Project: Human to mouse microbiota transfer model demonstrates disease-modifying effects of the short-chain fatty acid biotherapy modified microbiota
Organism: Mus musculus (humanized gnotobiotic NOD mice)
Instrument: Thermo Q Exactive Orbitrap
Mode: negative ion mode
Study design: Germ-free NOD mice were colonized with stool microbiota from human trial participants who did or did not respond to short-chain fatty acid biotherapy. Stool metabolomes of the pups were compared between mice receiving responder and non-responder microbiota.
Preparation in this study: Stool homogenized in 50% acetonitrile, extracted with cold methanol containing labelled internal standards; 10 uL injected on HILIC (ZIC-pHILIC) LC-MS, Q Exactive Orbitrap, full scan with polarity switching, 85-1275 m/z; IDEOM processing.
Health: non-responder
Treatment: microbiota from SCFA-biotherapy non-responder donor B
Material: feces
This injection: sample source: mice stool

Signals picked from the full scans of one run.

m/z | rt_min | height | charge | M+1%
405.704 | 8.31 | 6.2e5 | - | -
371.266 | 8.31 | 5.5e5 | - | -
267.018 | 8.31 | 3.4e5 | - | -
376.153 | 8.31 | 3.4e5 | - | -
182.028 | 8.31 | 3.0e5 | - | -
315.071 | 8.31 | 2.7e5 | - | -
226.018 | 8.33 | 7.9e5 | - | -
514.326 | 8.33 | 4.1e5 | - | -
333.135 | 8.34 | 1.2e6 | - | -
308.100 | 8.34 | 4.1e5 | - | -
136.040 | 8.34 | 3.5e5 | - | -
170.046 | 8.34 | 3.4e5 | - | -
372.129 | 8.34 | 3.3e5 | - | -
342.167 | 8.34 | 3.3e5 | - | -
292.130 | 8.34 | 2.9e5 | - | -
155.071 | 8.36 | 7.3e5 | - | -
301.141 | 8.36 | 5.1e5 | - | -
476.225 | 8.36 | 3.4e5 | - | -
293.067 | 8.36 | 3.0e5 | - | -
470.166 | 8.36 | 2.7e5 | - | -
357.119 | 8.37 | 2.6e6 | 1 | 22
126.067 | 8.37 | 5.6e5 | - | -
276.109 | 8.37 | 5.2e5 | - | -
980.464 | 8.37 | 4.6e5 | - | -
372.214 | 8.37 | 4.5e5 | - | -
348.120 | 8.37 | 3.7e5 | - | -
382.115 | 8.37 | 3.0e5 | - | -
242.103 | 8.39 | 1.9e6 | - | -
579.135 | 8.39 | 1.3e6 | 1 | 34
329.135 | 8.39 | 5.3e5 | - | -
158.046 | 8.39 | 5.1e5 | - | -
300.072 | 8.39 | 4.4e5 | - | -
350.183 | 8.39 | 2.8e5 | - | -
127.897 | 8.39 | 2.6e5 | - | -
218.103 | 8.40 | 2.3e6 | - | -
289.064 | 8.40 | 1.5e6 | 2 | 34
141.019 | 8.40 | 1.0e6 | - | -
281.126 | 8.40 | 6.9e5 | - | -
503.250 | 8.40 | 5.9e5 | - | -
347.125 | 8.40 | 5.1e5 | - | -
